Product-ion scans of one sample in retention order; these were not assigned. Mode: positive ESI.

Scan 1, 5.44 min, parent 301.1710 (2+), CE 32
| m/z | rel. int. |
|---|---|
| 68.9138 | 58 |
| 70.0652 | 999 |
| 98.0601 | 88 |
| 115.2912 | 57 |
| 116.0715 | 77 |
| 126.0549 | 76 |
| 132.5900 | 175 |
| 158.1172 | 69 |
| 181.1160 | 183 |
| 195.1125 | 308 |
| 283.0509 | 212 |
| 285.0291 | 69 |
| 292.1686 | 157 |
| 302.8023 | 63 |
| 303.0586 | 116 |
| 361.2280 | 75 |
| 389.2188 | 210 |
| 390.2267 | 57 |

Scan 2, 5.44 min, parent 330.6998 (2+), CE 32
| m/z | rel. int. |
|---|---|
| 98.9850 | 621 |
| 103.5603 | 505 |
| 106.0504 | 779 |
| 113.2695 | 599 |
| 224.3017 | 576 |
| 249.1101 | 741 |
| 260.5276 | 549 |
| 298.2150 | 999 |

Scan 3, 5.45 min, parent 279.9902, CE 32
| m/z | rel. int. |
|---|---|
| 85.0285 | 346 |
| 105.0337 | 999 |
| 221.0804 | 61 |
| 279.9925 | 56 |

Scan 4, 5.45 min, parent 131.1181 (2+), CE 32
| m/z | rel. int. |
|---|---|
| 54.9472 | 56 |
| 55.9343 | 27 |
| 55.9456 | 36 |
| 68.9427 | 30 |
| 70.9421 | 66 |
| 72.9574 | 35 |
| 84.9598 | 215 |
| 86.0966 | 231 |
| 86.9736 | 29 |
| 88.0756 | 57 |
| 88.9524 | 94 |
| 99.9352 | 107 |
| 102.9686 | 154 |
| 116.9471 | 70 |
| 117.9459 | 188 |
| 131.1182 | 999 |
| 134.9585 | 31 |
| 135.9560 | 46 |

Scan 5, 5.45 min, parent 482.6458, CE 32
| m/z | rel. int. |
|---|---|
| 70.0652 | 603 |
| 84.0450 | 424 |
| 84.0811 | 766 |
| 86.0958 | 999 |
| 110.0715 | 774 |
| 129.1028 | 772 |
| 163.1032 | 445 |
| 291.9023 | 441 |

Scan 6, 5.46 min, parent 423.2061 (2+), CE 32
| m/z | rel. int. |
|---|---|
| 70.0653 | 884 |
| 71.0685 | 153 |
| 72.0805 | 241 |
| 84.0449 | 150 |
| 84.0806 | 141 |
| 86.0965 | 379 |
| 88.0388 | 151 |
| 129.1026 | 156 |
| 196.0598 | 146 |
| 198.1120 | 188 |
| 208.0605 | 512 |
| 229.1549 | 181 |
| 244.1166 | 252 |
| 327.1572 | 182 |
| 339.1540 | 999 |
| 369.1643 | 269 |
| 405.1874 | 653 |
| 616.2615 | 148 |

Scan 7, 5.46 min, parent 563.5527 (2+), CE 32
| m/z | rel. int. |
|---|---|
| 84.0445 | 876 |
| 84.0808 | 451 |
| 86.0965 | 681 |
| 101.0711 | 298 |
| 102.0550 | 613 |
| 110.0714 | 999 |
| 129.1023 | 590 |
| 130.0502 | 624 |
| 140.0703 | 383 |
| 147.0766 | 604 |
| 184.1083 | 411 |
| 212.1026 | 396 |
| 470.1883 | 440 |
| 523.6016 | 276 |
| 556.6262 | 269 |
| 559.0297 | 448 |
| 559.2791 | 488 |
| 583.2764 | 287 |

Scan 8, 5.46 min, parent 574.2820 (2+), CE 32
| m/z | rel. int. |
|---|---|
| 84.0444 | 785 |
| 84.0805 | 466 |
| 86.0969 | 999 |
| 101.0724 | 208 |
| 102.0553 | 277 |
| 110.0720 | 905 |
| 115.3575 | 180 |
| 129.1028 | 764 |
| 130.0495 | 466 |
| 136.0755 | 219 |
| 147.0773 | 244 |
| 185.1664 | 469 |
| 215.1412 | 215 |
| 231.0949 | 208 |
| 390.7534 | 184 |
| 567.6497 | 233 |
| 568.2698 | 297 |
| 715.3942 | 186 |

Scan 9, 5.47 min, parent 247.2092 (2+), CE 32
| m/z | rel. int. |
|---|---|
| 58.0655 | 336 |
| 84.0811 | 353 |
| 85.0285 | 122 |
| 86.0321 | 88 |
| 98.0969 | 103 |
| 112.1121 | 473 |
| 160.1229 | 161 |
| 184.9123 | 98 |
| 188.1031 | 82 |
| 188.6520 | 999 |
| 189.1534 | 174 |
| 193.1246 | 118 |
| 197.1655 | 366 |
| 232.9283 | 157 |
| 238.6957 | 811 |
| 239.1975 | 223 |
| 265.1914 | 187 |
| 365.2831 | 198 |

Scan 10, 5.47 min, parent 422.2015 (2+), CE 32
| m/z | rel. int. |
|---|---|
| 70.0653 | 999 |
| 86.0961 | 68 |
| 88.0396 | 183 |
| 112.0873 | 56 |
| 185.0559 | 81 |
| 229.1552 | 295 |
| 230.0787 | 60 |
| 390.6814 | 47 |
| 399.1974 | 59 |
| 422.2012 | 54 |
| 501.2110 | 64 |
| 581.1984 | 40 |
| 587.2416 | 43 |
| 598.2225 | 90 |
| 614.3204 | 67 |
| 615.2446 | 246 |
| 616.2462 | 61 |

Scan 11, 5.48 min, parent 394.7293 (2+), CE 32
| m/z | rel. int. |
|---|---|
| 72.0809 | 999 |
| 84.0448 | 202 |
| 84.0811 | 249 |
| 86.0965 | 363 |
| 90.0550 | 289 |
| 102.0552 | 125 |
| 129.1025 | 609 |
| 140.0715 | 134 |
| 189.1243 | 102 |
| 212.1039 | 117 |
| 240.1334 | 137 |
| 327.2028 | 373 |
| 327.7010 | 140 |
| 341.2015 | 108 |
| 385.7233 | 684 |
| 386.2271 | 206 |
| 565.3121 | 114 |
| 583.3113 | 251 |

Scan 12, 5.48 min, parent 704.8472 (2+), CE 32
| m/z | rel. int. |
|---|---|
| 101.0708 | 118 |
| 105.0664 | 139 |
| 110.0715 | 999 |
| 129.1024 | 273 |
| 130.0501 | 307 |
| 147.0767 | 344 |
| 156.0767 | 423 |
| 161.0918 | 121 |
| 216.0971 | 218 |
| 681.6439 | 224 |
| 681.9684 | 259 |
| 682.3037 | 136 |
| 700.3348 | 165 |
| 700.5903 | 141 |
| 704.8464 | 840 |
| 1021.9415 | 254 |
| 1022.4449 | 240 |
| 1022.9505 | 146 |

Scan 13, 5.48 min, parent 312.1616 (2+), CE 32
| m/z | rel. int. |
|---|---|
| 58.0658 | 154 |
| 70.0653 | 561 |
| 78.7648 | 128 |
| 84.0811 | 441 |
| 112.1127 | 477 |
| 126.0561 | 221 |
| 129.1391 | 611 |
| 148.6389 | 272 |
| 157.1511 | 894 |
| 203.2214 | 208 |
| 213.1248 | 360 |
| 275.1285 | 314 |
| 281.0524 | 281 |
| 299.0620 | 999 |
| 310.1782 | 170 |
| 312.1646 | 261 |
| 407.2281 | 392 |
| 477.6107 | 163 |

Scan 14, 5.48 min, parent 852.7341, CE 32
| m/z | rel. int. |
|---|---|
| 72.0802 | 665 |
| 86.0969 | 999 |
| 129.1016 | 999 |
| 204.0327 | 643 |
| 216.1584 | 742 |
| 302.8046 | 957 |

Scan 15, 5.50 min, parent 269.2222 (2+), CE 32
| m/z | rel. int. |
|---|---|
| 58.0654 | 239 |
| 84.0812 | 222 |
| 98.0958 | 113 |
| 112.1121 | 369 |
| 129.1385 | 86 |
| 189.0516 | 135 |
| 210.1595 | 62 |
| 210.6659 | 128 |
| 219.1787 | 116 |
| 242.6976 | 77 |
| 251.7070 | 202 |
| 252.2056 | 61 |
| 260.2104 | 218 |
| 260.7090 | 507 |
| 261.2094 | 122 |
| 269.2225 | 999 |
| 302.8228 | 59 |
| 409.3075 | 79 |

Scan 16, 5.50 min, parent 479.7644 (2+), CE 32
| m/z | rel. int. |
|---|---|
| 72.0808 | 303 |
| 84.0445 | 452 |
| 86.0965 | 767 |
| 102.0550 | 275 |
| 110.0716 | 999 |
| 129.1026 | 325 |
| 185.1642 | 121 |
| 226.1184 | 165 |
| 231.0993 | 181 |
| 241.0819 | 139 |
| 243.1444 | 149 |
| 259.0930 | 227 |
| 275.1718 | 122 |
| 354.1667 | 170 |
| 389.2166 | 146 |
| 473.2203 | 362 |
| 473.5547 | 269 |
| 488.2877 | 316 |

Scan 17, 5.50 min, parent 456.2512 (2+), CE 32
| m/z | rel. int. |
|---|---|
| 84.0805 | 79 |
| 86.0965 | 354 |
| 87.0552 | 93 |
| 88.0391 | 108 |
| 110.0715 | 547 |
| 129.1023 | 162 |
| 141.1024 | 79 |
| 183.1128 | 104 |
| 201.1236 | 999 |
| 229.1195 | 138 |
| 248.1570 | 94 |
| 266.1607 | 159 |
| 343.1648 | 68 |
| 385.2191 | 83 |
| 398.7351 | 88 |
| 447.2391 | 120 |
| 456.2525 | 663 |
| 683.3777 | 87 |

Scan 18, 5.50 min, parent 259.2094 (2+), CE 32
| m/z | rel. int. |
|---|---|
| 56.0498 | 78 |
| 58.0655 | 260 |
| 84.0445 | 280 |
| 84.0809 | 386 |
| 86.0965 | 136 |
| 112.1121 | 377 |
| 129.1028 | 269 |
| 164.8985 | 75 |
| 179.0704 | 108 |
| 213.1620 | 125 |
| 218.8688 | 94 |
| 222.1672 | 109 |
| 240.1340 | 105 |
| 250.6962 | 999 |
| 251.1968 | 248 |
| 259.2086 | 594 |
| 389.2802 | 289 |
| 460.3530 | 82 |

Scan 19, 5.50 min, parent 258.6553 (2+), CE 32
| m/z | rel. int. |
|---|---|
| 56.0499 | 73 |
| 58.0654 | 210 |
| 84.0445 | 300 |
| 84.0809 | 308 |
| 86.0968 | 170 |
| 98.0963 | 75 |
| 112.1123 | 247 |
| 129.1022 | 251 |
| 164.9001 | 81 |
| 179.0710 | 117 |
| 202.9125 | 91 |
| 218.8692 | 104 |
| 222.1670 | 70 |
| 240.1337 | 118 |
| 250.6963 | 999 |
| 258.6565 | 102 |
| 389.2832 | 240 |
| 460.3512 | 85 |

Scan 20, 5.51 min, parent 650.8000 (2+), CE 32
| m/z | rel. int. |
|---|---|
| 101.0710 | 197 |
| 102.0547 | 180 |
| 110.0716 | 542 |
| 129.1020 | 450 |
| 140.0706 | 150 |
| 173.1287 | 152 |
| 185.1653 | 561 |
| 201.1237 | 355 |
| 203.1044 | 124 |
| 213.1602 | 221 |
| 650.8055 | 999 |
| 752.7054 | 147 |
| 753.0322 | 158 |
| 789.3796 | 191 |
| 789.7140 | 305 |
| 790.0483 | 308 |
| 795.3849 | 216 |
| 795.7278 | 262 |

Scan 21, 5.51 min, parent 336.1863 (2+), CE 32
| m/z | rel. int. |
|---|---|
| 107.0500 | 138 |
| 110.0715 | 254 |
| 119.0504 | 223 |
| 123.0450 | 207 |
| 147.0451 | 222 |
| 165.0555 | 332 |
| 269.9785 | 124 |
| 281.1782 | 234 |
| 281.6764 | 141 |
| 290.1799 | 361 |
| 302.7898 | 126 |
| 304.1789 | 186 |
| 312.6776 | 343 |
| 313.1836 | 999 |
| 313.6877 | 367 |
| 322.9199 | 220 |
| 352.2440 | 247 |

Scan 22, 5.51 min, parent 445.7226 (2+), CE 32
| m/z | rel. int. |
|---|---|
| 72.0806 | 147 |
| 84.0813 | 201 |
| 86.0968 | 420 |
| 110.0714 | 999 |
| 120.0811 | 751 |
| 129.1028 | 311 |
| 195.0889 | 262 |
| 226.1220 | 89 |
| 253.1189 | 135 |
| 263.1224 | 91 |
| 305.6728 | 209 |
| 319.6694 | 99 |
| 336.6595 | 122 |
| 379.2026 | 685 |
| 379.7071 | 241 |
| 393.2001 | 181 |
| 393.7068 | 96 |
| 445.7216 | 893 |

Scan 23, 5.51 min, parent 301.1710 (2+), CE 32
| m/z | rel. int. |
|---|---|
| 64.8672 | 96 |
| 70.0652 | 999 |
| 84.0810 | 93 |
| 112.1108 | 95 |
| 116.0714 | 95 |
| 126.0539 | 107 |
| 132.5892 | 171 |
| 158.1186 | 98 |
| 162.7558 | 90 |
| 181.1148 | 186 |
| 195.1127 | 212 |
| 213.1242 | 83 |
| 272.8549 | 109 |
| 283.0472 | 436 |
| 285.0272 | 173 |
| 292.1628 | 169 |
| 303.0570 | 214 |
| 389.2229 | 229 |

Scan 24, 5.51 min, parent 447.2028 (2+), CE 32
| m/z | rel. int. |
|---|---|
| 69.2185 | 55 |
| 72.0811 | 349 |
| 81.3347 | 49 |
| 84.0809 | 143 |
| 86.0966 | 123 |
| 108.1921 | 62 |
| 110.0717 | 168 |
| 129.1021 | 176 |
| 227.0679 | 62 |
| 302.8019 | 79 |
| 355.1504 | 69 |
| 397.6692 | 155 |
| 447.2020 | 999 |
| 871.4098 | 67 |

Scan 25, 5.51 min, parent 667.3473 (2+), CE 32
| m/z | rel. int. |
|---|---|
| 110.0723 | 197 |
| 129.1025 | 829 |
| 130.0499 | 149 |
| 147.0762 | 163 |
| 185.1652 | 111 |
| 234.1096 | 139 |
| 240.1345 | 104 |
| 619.3268 | 237 |
| 619.8277 | 112 |
| 625.3199 | 270 |
| 625.8145 | 100 |
| 640.3318 | 478 |
| 640.8231 | 198 |
| 649.3401 | 207 |
| 649.8320 | 127 |
| 658.3417 | 999 |
| 658.8452 | 525 |
| 667.3411 | 353 |

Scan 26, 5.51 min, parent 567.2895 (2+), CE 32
| m/z | rel. int. |
|---|---|
| 84.0440 | 225 |
| 84.0806 | 185 |
| 86.0965 | 402 |
| 110.0715 | 999 |
| 129.1022 | 221 |
| 129.1379 | 79 |
| 140.0712 | 76 |
| 147.0766 | 144 |
| 164.1162 | 108 |
| 185.1633 | 95 |
| 209.1396 | 154 |
| 237.1330 | 84 |
| 526.5880 | 122 |
| 526.9246 | 93 |
| 545.7766 | 220 |
| 548.5870 | 100 |
| 554.5855 | 84 |
| 560.5966 | 121 |

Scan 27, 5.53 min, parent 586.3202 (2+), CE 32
| m/z | rel. int. |
|---|---|
| 84.0446 | 51 |
| 84.0809 | 283 |
| 102.0550 | 61 |
| 129.1024 | 823 |
| 130.0501 | 101 |
| 147.0766 | 127 |
| 186.1241 | 158 |
| 217.0819 | 47 |
| 234.1086 | 124 |
| 240.1343 | 110 |
| 257.1615 | 47 |
| 419.2253 | 68 |
| 490.2631 | 115 |
| 565.2992 | 75 |
| 583.3090 | 97 |
| 586.3208 | 999 |
| 589.3306 | 65 |
| 682.3795 | 51 |

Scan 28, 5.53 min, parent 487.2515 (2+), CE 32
| m/z | rel. int. |
|---|---|
| 72.0809 | 463 |
| 88.0394 | 122 |
| 112.0870 | 44 |
| 127.0868 | 138 |
| 141.1023 | 184 |
| 169.0973 | 179 |
| 183.1130 | 57 |
| 186.1239 | 999 |
| 187.1290 | 58 |
| 201.1235 | 101 |
| 214.1185 | 335 |
| 229.1185 | 83 |
| 239.1506 | 51 |
| 313.1872 | 52 |
| 532.2733 | 148 |
| 661.3158 | 150 |
| 760.3844 | 338 |
| 761.3865 | 100 |

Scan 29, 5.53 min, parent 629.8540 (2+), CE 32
| m/z | rel. int. |
|---|---|
| 102.0550 | 57 |
| 129.0687 | 105 |
| 129.1023 | 659 |
| 130.0501 | 102 |
| 147.0762 | 133 |
| 186.1241 | 139 |
| 196.1446 | 172 |
| 197.1274 | 115 |
| 214.1547 | 162 |
| 217.0805 | 56 |
| 234.1084 | 140 |
| 240.1347 | 131 |
| 419.2240 | 73 |
| 548.2689 | 62 |
| 620.8506 | 335 |
| 621.3439 | 514 |
| 621.8385 | 167 |
| 629.8547 | 999 |

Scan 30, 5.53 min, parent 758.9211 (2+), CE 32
| m/z | rel. int. |
|---|---|
| 105.0658 | 77 |
| 129.1024 | 199 |
| 130.0499 | 35 |
| 147.0768 | 74 |
| 181.0614 | 34 |
| 186.1243 | 37 |
| 199.0714 | 31 |
| 216.0979 | 153 |
| 240.1365 | 45 |
| 260.1611 | 35 |
| 299.1371 | 27 |
| 685.8869 | 48 |
| 687.3708 | 33 |
| 731.4069 | 39 |
| 758.9239 | 999 |
| 786.4366 | 42 |
| 830.4803 | 29 |
| 857.4719 | 25 |

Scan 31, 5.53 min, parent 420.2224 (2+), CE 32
| m/z | rel. int. |
|---|---|
| 72.0809 | 471 |
| 84.0446 | 262 |
| 84.0808 | 332 |
| 86.0965 | 322 |
| 101.0710 | 85 |
| 102.0550 | 154 |
| 129.0701 | 97 |
| 129.1024 | 999 |
| 186.1239 | 144 |
| 196.1449 | 220 |
| 197.1279 | 209 |
| 234.1071 | 98 |
| 240.1349 | 140 |
| 333.2208 | 100 |
| 414.2350 | 436 |
| 414.5685 | 240 |
| 548.2705 | 151 |
| 595.3478 | 114 |

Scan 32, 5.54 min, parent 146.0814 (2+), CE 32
| m/z | rel. int. |
|---|---|
| 72.0809 | 548 |
| 81.6802 | 249 |
| 84.9600 | 381 |
| 98.7370 | 269 |
| 100.1119 | 452 |
| 112.1119 | 370 |
| 118.0651 | 999 |
| 132.9575 | 408 |
| 197.9876 | 246 |

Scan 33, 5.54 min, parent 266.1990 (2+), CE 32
| m/z | rel. int. |
|---|---|
| 58.0652 | 267 |
| 66.6891 | 139 |
| 84.0808 | 410 |
| 95.5936 | 139 |
| 112.1119 | 346 |
| 120.0809 | 180 |
| 218.6508 | 284 |
| 237.9097 | 329 |
| 239.6758 | 999 |
| 240.1748 | 266 |
| 248.1897 | 310 |
| 248.6816 | 702 |
| 249.1834 | 199 |
| 251.9201 | 186 |
| 257.1935 | 407 |
| 257.6895 | 374 |
| 403.2505 | 276 |
| 424.2922 | 192 |

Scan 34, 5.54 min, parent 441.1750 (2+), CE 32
| m/z | rel. int. |
|---|---|
| 70.0651 | 130 |
| 86.0965 | 321 |
| 201.1250 | 134 |
| 254.1247 | 335 |
| 261.5825 | 127 |
| 309.1221 | 176 |
| 318.1278 | 228 |
| 326.6364 | 184 |
| 347.1690 | 249 |
| 364.1184 | 281 |
| 368.1772 | 120 |
| 375.6325 | 130 |
| 377.1860 | 122 |
| 423.1686 | 422 |
| 423.6620 | 162 |
| 432.1702 | 713 |
| 432.6705 | 294 |
| 441.1760 | 999 |

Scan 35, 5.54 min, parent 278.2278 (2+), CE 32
| m/z | rel. int. |
|---|---|
| 84.0806 | 193 |
| 112.1118 | 580 |
| 120.0806 | 99 |
| 124.4178 | 75 |
| 129.1385 | 999 |
| 149.0237 | 87 |
| 203.2232 | 930 |
| 204.2242 | 87 |
| 205.9860 | 119 |
| 231.6069 | 77 |
| 232.0956 | 338 |
| 260.2158 | 171 |
| 269.2212 | 175 |
| 269.7184 | 99 |
| 278.2301 | 272 |
| 299.1986 | 242 |
| 317.2121 | 256 |
| 549.6011 | 77 |

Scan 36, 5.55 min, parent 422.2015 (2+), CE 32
| m/z | rel. int. |
|---|---|
| 70.0289 | 140 |
| 70.0653 | 999 |
| 87.0554 | 387 |
| 88.0395 | 173 |
| 167.0462 | 65 |
| 185.0556 | 272 |
| 229.1548 | 349 |
| 255.1080 | 67 |
| 386.1802 | 58 |
| 390.6840 | 70 |
| 399.2012 | 77 |
| 499.3021 | 60 |
| 501.2073 | 60 |
| 556.2115 | 65 |
| 581.2011 | 91 |
| 598.2275 | 125 |
| 614.3262 | 210 |
| 615.2603 | 122 |

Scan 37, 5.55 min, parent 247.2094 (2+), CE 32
| m/z | rel. int. |
|---|---|
| 58.0654 | 391 |
| 83.0857 | 167 |
| 84.0810 | 313 |
| 85.0282 | 187 |
| 98.0969 | 118 |
| 112.1125 | 606 |
| 160.1226 | 150 |
| 188.1445 | 221 |
| 188.6511 | 999 |
| 189.1535 | 296 |
| 193.1219 | 175 |
| 196.1569 | 101 |
| 197.1642 | 304 |
| 238.1929 | 111 |
| 238.6955 | 720 |
| 239.1962 | 205 |
| 265.1904 | 185 |
| 365.2783 | 108 |

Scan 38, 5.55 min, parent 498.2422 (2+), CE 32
| m/z | rel. int. |
|---|---|
| 72.0808 | 53 |
| 141.1026 | 16 |
| 169.0988 | 18 |
| 186.1240 | 95 |
| 214.1190 | 44 |
| 229.1190 | 11 |
| 313.1893 | 14 |
| 360.1919 | 12 |
| 369.1974 | 27 |
| 410.7169 | 12 |
| 425.2107 | 13 |
| 433.7205 | 134 |
| 434.2234 | 44 |
| 489.7298 | 38 |
| 498.2423 | 999 |
| 532.2753 | 15 |
| 765.3384 | 14 |
| 973.4908 | 27 |

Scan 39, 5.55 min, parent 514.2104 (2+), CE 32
| m/z | rel. int. |
|---|---|
| 72.0809 | 388 |
| 110.0715 | 86 |
| 112.0874 | 90 |
| 141.1021 | 85 |
| 169.0974 | 88 |
| 186.1241 | 363 |
| 214.1184 | 132 |
| 239.1513 | 85 |
| 376.1645 | 249 |
| 379.1054 | 116 |
| 440.6858 | 198 |
| 449.6882 | 150 |
| 462.2052 | 440 |
| 462.7034 | 185 |
| 496.1831 | 91 |
| 505.2057 | 306 |
| 505.7016 | 216 |
| 514.2114 | 999 |

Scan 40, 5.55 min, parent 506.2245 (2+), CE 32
| m/z | rel. int. |
|---|---|
| 72.0808 | 93 |
| 129.1028 | 52 |
| 338.1600 | 85 |
| 338.6531 | 231 |
| 339.1529 | 65 |
| 347.1656 | 722 |
| 347.6655 | 226 |
| 359.6611 | 77 |
| 368.1762 | 553 |
| 368.6758 | 166 |
| 377.1812 | 112 |
| 432.6998 | 129 |
| 433.1945 | 80 |
| 441.7033 | 213 |
| 442.2053 | 66 |
| 497.2181 | 148 |
| 497.7146 | 140 |
| 506.2246 | 999 |

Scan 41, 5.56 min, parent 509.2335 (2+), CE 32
| m/z | rel. int. |
|---|---|
| 72.0808 | 97 |
| 87.0553 | 123 |
| 186.1235 | 86 |
| 371.1851 | 89 |
| 435.7050 | 75 |
| 436.2089 | 64 |
| 444.7121 | 159 |
| 445.2132 | 53 |
| 482.1960 | 83 |
| 482.6910 | 57 |
| 491.1996 | 237 |
| 491.7023 | 125 |
| 499.2316 | 51 |
| 500.2176 | 95 |
| 500.7189 | 86 |
| 509.2337 | 999 |
| 677.3580 | 103 |
| 719.3805 | 68 |

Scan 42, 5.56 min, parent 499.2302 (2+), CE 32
| m/z | rel. int. |
|---|---|
| 70.0651 | 125 |
| 72.0809 | 583 |
| 127.0869 | 128 |
| 141.1025 | 155 |
| 169.0971 | 196 |
| 186.1238 | 936 |
| 187.1266 | 228 |
| 214.1185 | 423 |
| 215.1220 | 129 |
| 369.7026 | 237 |
| 425.7090 | 118 |
| 433.7204 | 202 |
| 434.2212 | 999 |
| 434.7240 | 248 |
| 490.2267 | 445 |
| 490.7239 | 195 |
| 766.3417 | 106 |
| 974.5014 | 233 |

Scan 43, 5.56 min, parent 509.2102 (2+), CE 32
| m/z | rel. int. |
|---|---|
| 72.0809 | 481 |
| 87.0554 | 579 |
| 186.1238 | 357 |
| 371.1852 | 386 |
| 380.1913 | 201 |
| 435.7052 | 294 |
| 436.2132 | 316 |
| 444.7128 | 713 |
| 445.2095 | 217 |
| 482.1960 | 421 |
| 490.7067 | 215 |
| 491.2004 | 999 |
| 491.6973 | 421 |
| 499.2258 | 240 |
| 500.2211 | 436 |
| 500.7193 | 413 |
| 677.3594 | 413 |
| 719.3831 | 319 |

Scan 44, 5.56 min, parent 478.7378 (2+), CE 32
| m/z | rel. int. |
|---|---|
| 72.0808 | 999 |
| 88.0394 | 416 |
| 127.0868 | 161 |
| 141.1024 | 175 |
| 168.1134 | 287 |
| 169.0962 | 209 |
| 186.1237 | 526 |
| 187.1068 | 473 |
| 209.1290 | 177 |
| 214.1185 | 151 |
| 435.2214 | 621 |
| 435.7246 | 149 |
| 478.7418 | 241 |
| 532.2730 | 234 |
| 643.3041 | 325 |
| 661.3187 | 261 |
| 724.3609 | 218 |
| 742.3747 | 204 |

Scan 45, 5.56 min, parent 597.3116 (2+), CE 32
| m/z | rel. int. |
|---|---|
| 84.0444 | 372 |
| 84.0809 | 515 |
| 86.0963 | 430 |
| 101.0713 | 155 |
| 102.0550 | 150 |
| 110.0713 | 240 |
| 129.1024 | 999 |
| 130.0506 | 100 |
| 147.0765 | 120 |
| 173.1287 | 129 |
| 240.1351 | 180 |
| 517.2477 | 87 |
| 556.2937 | 84 |
| 578.8043 | 134 |
| 594.1234 | 83 |
| 594.3188 | 106 |
| 594.5248 | 92 |
| 597.3143 | 845 |

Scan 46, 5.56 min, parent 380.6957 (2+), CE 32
| m/z | rel. int. |
|---|---|
| 55.0545 | 53 |
| 70.0656 | 50 |
| 72.0809 | 999 |
| 84.0445 | 41 |
| 102.0552 | 97 |
| 110.0713 | 63 |
| 112.0876 | 50 |
| 183.1133 | 93 |
| 201.1234 | 337 |
| 229.1183 | 195 |
| 239.1501 | 77 |
| 241.1313 | 42 |
| 380.6962 | 77 |
| 416.1766 | 46 |
| 532.2733 | 360 |
| 533.2759 | 78 |
| 661.3104 | 151 |

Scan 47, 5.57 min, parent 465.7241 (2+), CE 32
| m/z | rel. int. |
|---|---|
| 70.0653 | 262 |
| 72.0807 | 248 |
| 78.3966 | 168 |
| 84.0807 | 241 |
| 86.0964 | 281 |
| 110.0712 | 999 |
| 185.9893 | 171 |
| 209.1403 | 353 |
| 237.1345 | 365 |
| 271.5964 | 180 |
| 334.1505 | 230 |
| 352.1581 | 269 |

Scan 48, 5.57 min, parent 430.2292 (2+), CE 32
| m/z | rel. int. |
|---|---|
| 72.0809 | 999 |
| 112.0870 | 57 |
| 115.0876 | 49 |
| 171.1492 | 790 |
| 172.1518 | 42 |
| 183.1133 | 66 |
| 199.1440 | 286 |
| 201.1249 | 93 |
| 239.1525 | 47 |
| 241.1299 | 40 |
| 532.2703 | 207 |
| 661.3163 | 486 |
| 662.3133 | 88 |
| 760.3882 | 68 |

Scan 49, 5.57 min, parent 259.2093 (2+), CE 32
| m/z | rel. int. |
|---|---|
| 58.0654 | 165 |
| 60.0809 | 113 |
| 84.0443 | 84 |
| 84.0810 | 239 |
| 85.0285 | 999 |
| 86.0318 | 428 |
| 98.0962 | 60 |
| 112.1122 | 273 |
| 130.0505 | 55 |
| 164.8994 | 56 |
| 199.0962 | 78 |
| 200.0995 | 298 |
| 218.8679 | 91 |
| 222.1676 | 71 |
| 250.6961 | 841 |
| 251.1978 | 243 |
| 389.2820 | 194 |
| 460.3513 | 64 |

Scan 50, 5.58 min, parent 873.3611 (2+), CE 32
| m/z | rel. int. |
|---|---|
| 256.1452 | 35 |
| 284.1387 | 20 |
| 338.1343 | 24 |
| 400.1445 | 33 |
| 586.2114 | 26 |
| 611.7567 | 30 |
| 633.2795 | 32 |
| 661.2731 | 24 |
| 753.3276 | 28 |
| 820.8423 | 28 |
| 821.3444 | 24 |
| 864.3713 | 21 |
| 864.8545 | 40 |
| 865.3458 | 31 |
| 873.3563 | 999 |
| 1085.4497 | 95 |
| 1086.4395 | 38 |
| 1222.5168 | 31 |

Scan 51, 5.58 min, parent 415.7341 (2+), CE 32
| m/z | rel. int. |
|---|---|
| 72.0809 | 670 |
| 84.0445 | 462 |
| 84.0809 | 191 |
| 86.0965 | 999 |
| 102.0550 | 281 |
| 129.1024 | 560 |
| 147.1130 | 302 |
| 185.1649 | 242 |
| 195.0765 | 185 |
| 226.1189 | 200 |
| 231.0974 | 213 |
| 241.0820 | 209 |
| 244.1296 | 180 |
| 261.1558 | 606 |
| 354.1661 | 253 |
| 360.2240 | 722 |
| 459.2931 | 348 |
| 572.3777 | 172 |

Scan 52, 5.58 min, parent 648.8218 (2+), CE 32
| m/z | rel. int. |
|---|---|
| 101.0711 | 296 |
| 102.0551 | 197 |
| 110.0715 | 999 |
| 129.1022 | 491 |
| 130.0501 | 681 |
| 136.0753 | 138 |
| 140.0708 | 166 |
| 147.0766 | 739 |
| 185.1649 | 717 |
| 203.1023 | 138 |
| 213.1595 | 227 |
| 231.0983 | 161 |
| 648.8177 | 719 |
| 725.1022 | 137 |
| 725.3575 | 161 |
| 752.8658 | 419 |
| 753.1189 | 341 |
| 753.3691 | 307 |

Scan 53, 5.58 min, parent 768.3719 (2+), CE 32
| m/z | rel. int. |
|---|---|
| 110.0714 | 495 |
| 164.1187 | 112 |
| 209.1402 | 266 |
| 237.1345 | 152 |
| 253.0947 | 41 |
| 334.1540 | 44 |
| 352.1616 | 45 |
| 462.2431 | 36 |
| 590.3293 | 64 |
| 694.3156 | 42 |
| 704.3270 | 38 |
| 704.8187 | 40 |
| 759.3568 | 62 |
| 759.8610 | 75 |
| 760.3582 | 33 |
| 768.3672 | 999 |
| 842.4222 | 85 |
| 1299.6162 | 66 |

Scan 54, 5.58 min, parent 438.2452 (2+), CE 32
| m/z | rel. int. |
|---|---|
| 72.0809 | 425 |
| 84.0445 | 325 |
| 84.0810 | 202 |
| 86.0961 | 243 |
| 88.0391 | 383 |
| 90.0543 | 196 |
| 105.0659 | 484 |
| 110.0713 | 999 |
| 129.1022 | 524 |
| 133.0613 | 352 |
| 181.0605 | 162 |
| 199.0724 | 156 |
| 216.0989 | 345 |
| 406.1959 | 154 |
| 426.2012 | 171 |
| 470.2508 | 206 |
| 660.3793 | 171 |
| 687.3754 | 170 |

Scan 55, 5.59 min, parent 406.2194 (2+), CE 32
| m/z | rel. int. |
|---|---|
| 69.0701 | 83 |
| 72.0810 | 266 |
| 84.0807 | 130 |
| 86.0965 | 563 |
| 87.0556 | 92 |
| 88.0398 | 94 |
| 110.0715 | 999 |
| 129.1024 | 214 |
| 130.0654 | 85 |
| 147.1140 | 109 |
| 164.1186 | 86 |
| 201.1236 | 145 |
| 209.1396 | 221 |
| 237.1361 | 105 |
| 261.1567 | 129 |
| 352.1582 | 126 |
| 360.2257 | 185 |
| 402.1963 | 90 |

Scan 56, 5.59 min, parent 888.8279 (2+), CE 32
| m/z | rel. int. |
|---|---|
| 129.1022 | 238 |
| 130.0656 | 189 |
| 170.0602 | 418 |
| 447.1212 | 309 |
| 687.2008 | 450 |
| 715.1908 | 470 |
| 827.7948 | 126 |
| 836.8048 | 240 |
| 849.3371 | 135 |
| 858.3384 | 176 |
| 865.3248 | 141 |
| 871.3550 | 228 |
| 871.8132 | 170 |
| 879.8599 | 445 |
| 880.3268 | 999 |
| 880.7829 | 606 |
| 883.1118 | 136 |
| 888.8250 | 494 |

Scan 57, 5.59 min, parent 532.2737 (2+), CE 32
| m/z | rel. int. |
|---|---|
| 84.0448 | 120 |
| 84.0809 | 73 |
| 86.0962 | 71 |
| 88.0396 | 51 |
| 101.0712 | 53 |
| 110.0713 | 157 |
| 115.0873 | 45 |
| 129.1031 | 76 |
| 133.0609 | 79 |
| 239.1508 | 125 |
| 256.1774 | 56 |
| 403.2409 | 56 |
| 416.1767 | 48 |
| 499.2588 | 41 |
| 532.2727 | 999 |
| 595.9830 | 41 |
| 628.6556 | 71 |
| 629.0027 | 56 |

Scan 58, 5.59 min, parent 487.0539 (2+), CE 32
| m/z | rel. int. |
|---|---|
| 72.0809 | 342 |
| 82.2300 | 140 |
| 141.1021 | 195 |
| 186.1244 | 999 |
| 214.1173 | 335 |
| 302.8002 | 175 |
| 356.4631 | 151 |
| 532.2664 | 250 |
| 661.3068 | 185 |
| 760.3817 | 618 |

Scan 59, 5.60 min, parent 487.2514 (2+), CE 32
| m/z | rel. int. |
|---|---|
| 72.0809 | 409 |
| 88.0395 | 74 |
| 127.0874 | 151 |
| 141.1024 | 206 |
| 169.0976 | 167 |
| 171.1461 | 65 |
| 186.1240 | 999 |
| 201.1265 | 83 |
| 212.8208 | 67 |
| 214.1198 | 293 |
| 215.9244 | 78 |
| 229.1195 | 75 |
| 313.1889 | 70 |
| 416.1780 | 99 |
| 532.2700 | 205 |
| 661.3129 | 189 |
| 760.3792 | 574 |
| 761.3764 | 65 |

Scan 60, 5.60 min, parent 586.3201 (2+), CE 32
| m/z | rel. int. |
|---|---|
| 84.0445 | 521 |
| 84.0805 | 398 |
| 86.0964 | 359 |
| 101.0710 | 289 |
| 105.0660 | 303 |
| 110.0714 | 749 |
| 129.1023 | 980 |
| 136.0746 | 157 |
| 147.0768 | 199 |
| 201.1248 | 192 |
| 215.7540 | 155 |
| 216.0971 | 309 |
| 519.7971 | 145 |
| 577.7982 | 171 |
| 586.3159 | 999 |
| 709.6824 | 346 |
| 710.0234 | 333 |
| 710.3350 | 213 |

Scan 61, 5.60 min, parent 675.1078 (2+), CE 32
| m/z | rel. int. |
|---|---|
| 101.0713 | 349 |
| 110.0715 | 999 |
| 126.0555 | 621 |
| 129.1027 | 432 |
| 132.1019 | 338 |
| 138.0544 | 506 |
| 144.0656 | 420 |
| 147.0765 | 211 |
| 186.0773 | 521 |
| 197.1292 | 214 |
| 201.1238 | 631 |
| 204.0870 | 445 |
| 243.1352 | 233 |
| 759.3896 | 241 |
| 759.7275 | 198 |
| 778.0792 | 311 |
| 778.4122 | 269 |
| 802.4189 | 224 |

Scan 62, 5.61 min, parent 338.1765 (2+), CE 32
| m/z | rel. int. |
|---|---|
| 70.0652 | 812 |
| 72.0810 | 165 |
| 84.0443 | 80 |
| 84.0807 | 103 |
| 96.0809 | 343 |
| 108.0812 | 88 |
| 110.0716 | 974 |
| 187.1077 | 959 |
| 193.0974 | 88 |
| 278.1853 | 172 |
| 293.6519 | 102 |
| 306.1812 | 324 |
| 315.1735 | 145 |
| 329.1713 | 999 |
| 329.6726 | 312 |
| 334.1727 | 97 |
| 443.2375 | 287 |
| 471.2356 | 105 |

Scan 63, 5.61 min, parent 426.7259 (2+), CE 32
| m/z | rel. int. |
|---|---|
| 72.0809 | 314 |
| 84.0440 | 208 |
| 84.0807 | 215 |
| 86.0971 | 316 |
| 102.0547 | 189 |
| 129.1022 | 201 |
| 130.0878 | 90 |
| 147.1127 | 96 |
| 231.0970 | 168 |
| 241.0829 | 109 |
| 259.0906 | 203 |
| 261.1546 | 158 |
| 354.1712 | 118 |
| 417.7219 | 432 |
| 418.2189 | 169 |
| 426.7253 | 999 |
| 453.2313 | 89 |
| 594.3557 | 93 |

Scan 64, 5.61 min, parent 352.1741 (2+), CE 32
| m/z | rel. int. |
|---|---|
| 58.2457 | 53 |
| 70.0654 | 426 |
| 96.0808 | 225 |
| 108.0813 | 56 |
| 110.0715 | 529 |
| 142.0862 | 112 |
| 187.1078 | 566 |
| 193.0964 | 76 |
| 293.6539 | 48 |
| 306.1796 | 154 |
| 315.1773 | 65 |
| 329.1711 | 999 |
| 329.6737 | 246 |
| 334.1700 | 54 |
| 401.7088 | 48 |
| 425.5508 | 53 |
| 443.2416 | 161 |
| 471.2321 | 75 |

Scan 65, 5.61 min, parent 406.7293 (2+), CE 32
| m/z | rel. int. |
|---|---|
| 72.0809 | 644 |
| 84.0444 | 217 |
| 84.0808 | 163 |
| 86.0966 | 999 |
| 110.0714 | 427 |
| 129.1026 | 412 |
| 130.0872 | 136 |
| 147.1127 | 231 |
| 185.1661 | 142 |
| 201.1243 | 136 |
| 226.1185 | 152 |
| 244.1298 | 130 |
| 261.1558 | 416 |
| 354.1638 | 257 |
| 360.2248 | 634 |
| 370.1699 | 130 |
| 425.2410 | 110 |
| 459.2920 | 185 |

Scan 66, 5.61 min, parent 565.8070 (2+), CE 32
| m/z | rel. int. |
|---|---|
| 84.0447 | 468 |
| 84.0809 | 513 |
| 86.0965 | 190 |
| 101.0716 | 121 |
| 102.0553 | 204 |
| 110.0719 | 367 |
| 110.0968 | 114 |
| 129.1024 | 999 |
| 130.0490 | 370 |
| 147.0767 | 341 |
| 186.1252 | 206 |
| 234.1109 | 136 |
| 490.2566 | 112 |
| 521.8002 | 442 |
| 522.2989 | 263 |
| 543.8127 | 670 |
| 544.3139 | 351 |
| 589.3345 | 133 |

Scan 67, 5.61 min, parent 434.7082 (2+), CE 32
| m/z | rel. int. |
|---|---|
| 72.0810 | 161 |
| 84.0809 | 492 |
| 86.0967 | 558 |
| 88.0391 | 192 |
| 110.0714 | 663 |
| 129.1022 | 178 |
| 141.1017 | 146 |
| 156.1025 | 134 |
| 183.1155 | 120 |
| 186.1236 | 186 |
| 201.1236 | 999 |
| 361.6602 | 125 |
| 369.6997 | 379 |
| 417.1902 | 498 |
| 425.7039 | 699 |
| 426.1993 | 440 |
| 536.7446 | 571 |
| 537.2480 | 264 |

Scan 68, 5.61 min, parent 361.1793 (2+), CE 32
| m/z | rel. int. |
|---|---|
| 70.0651 | 523 |
| 72.0803 | 360 |
| 84.0813 | 281 |
| 110.0710 | 472 |
| 112.1122 | 217 |
| 129.1027 | 385 |
| 187.1072 | 512 |
| 208.6393 | 176 |
| 227.1177 | 202 |
| 246.6773 | 185 |
| 262.1608 | 177 |
| 329.1714 | 999 |
| 329.6700 | 377 |

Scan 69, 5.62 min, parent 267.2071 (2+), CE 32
| m/z | rel. int. |
|---|---|
| 57.0705 | 207 |
| 58.0659 | 402 |
| 84.0806 | 482 |
| 112.1126 | 667 |
| 121.1235 | 230 |
| 129.1392 | 378 |
| 140.1061 | 234 |
| 147.6313 | 365 |
| 156.1440 | 999 |
| 202.5950 | 190 |
| 205.1227 | 392 |
| 240.6822 | 323 |
| 249.1855 | 243 |
| 249.6899 | 481 |
| 258.2018 | 475 |
| 258.6988 | 327 |
| 267.2075 | 204 |
| 302.8127 | 198 |

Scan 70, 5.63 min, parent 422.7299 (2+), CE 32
| m/z | rel. int. |
|---|---|
| 72.0809 | 522 |
| 88.0394 | 155 |
| 127.0866 | 151 |
| 141.1025 | 182 |
| 169.0976 | 185 |
| 175.1191 | 55 |
| 183.1126 | 55 |
| 186.1239 | 999 |
| 201.1243 | 90 |
| 214.1188 | 289 |
| 229.1186 | 96 |
| 274.1873 | 74 |
| 287.1349 | 103 |
| 403.2303 | 244 |
| 405.6998 | 54 |
| 532.2731 | 190 |
| 631.3414 | 469 |
| 632.3475 | 94 |

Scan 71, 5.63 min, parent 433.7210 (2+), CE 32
| m/z | rel. int. |
|---|---|
| 86.0965 | 298 |
| 88.0395 | 112 |
| 110.0715 | 490 |
| 141.1023 | 115 |
| 156.1020 | 151 |
| 186.1240 | 70 |
| 201.1236 | 999 |
| 229.1186 | 69 |
| 253.0935 | 102 |
| 369.2005 | 136 |
| 421.7171 | 190 |
| 433.7211 | 715 |
| 472.6986 | 72 |
| 479.2314 | 87 |
| 527.7399 | 104 |
| 536.7444 | 673 |
| 537.2437 | 105 |
| 590.3397 | 61 |

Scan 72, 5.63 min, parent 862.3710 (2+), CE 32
| m/z | rel. int. |
|---|---|
| 129.1023 | 85 |
| 186.0862 | 33 |
| 187.0708 | 28 |
| 195.0842 | 34 |
| 216.0983 | 30 |
| 217.0827 | 36 |
| 256.1445 | 34 |
| 633.2712 | 48 |
| 661.2666 | 45 |
| 742.3351 | 28 |
| 742.8141 | 23 |
| 847.7183 | 30 |
| 853.3835 | 32 |
| 853.8359 | 46 |
| 862.3632 | 999 |
| 961.3694 | 23 |
| 1032.3933 | 41 |
| 1063.4597 | 31 |

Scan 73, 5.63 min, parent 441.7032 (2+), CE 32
| m/z | rel. int. |
|---|---|
| 70.0653 | 68 |
| 72.0808 | 117 |
| 86.0962 | 77 |
| 110.0712 | 71 |
| 186.1242 | 101 |
| 201.1232 | 160 |
| 226.5933 | 95 |
| 338.6534 | 169 |
| 339.1477 | 90 |
| 347.1655 | 662 |
| 347.6635 | 256 |
| 368.1770 | 453 |
| 368.6727 | 213 |
| 377.1821 | 655 |
| 377.6848 | 177 |
| 432.6991 | 86 |
| 433.1918 | 110 |
| 441.7035 | 999 |

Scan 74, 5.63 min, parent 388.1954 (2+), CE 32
| m/z | rel. int. |
|---|---|
| 84.0444 | 191 |
| 84.0805 | 356 |
| 86.0961 | 481 |
| 129.0664 | 210 |
| 129.1023 | 999 |
| 130.0503 | 188 |
| 131.0819 | 172 |
| 132.1007 | 256 |
| 132.3004 | 99 |
| 175.0706 | 320 |
| 240.1367 | 149 |
| 260.1980 | 243 |
| 286.1049 | 114 |
| 366.1961 | 123 |
| 379.6883 | 123 |
| 490.2887 | 250 |
| 491.2836 | 124 |

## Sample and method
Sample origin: Homo sapiens
MS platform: Thermo Q Exactive HF-X Orbitrap
This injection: material: seminal plasma; clinical group: low semen quality; birth outcome: Not-live birth; seminal quality: LSQ; chromatography: Reversed phase; Acquity UPLC HSS T3 C18 (100 x 2.1mm, 1.8um)
Dataset: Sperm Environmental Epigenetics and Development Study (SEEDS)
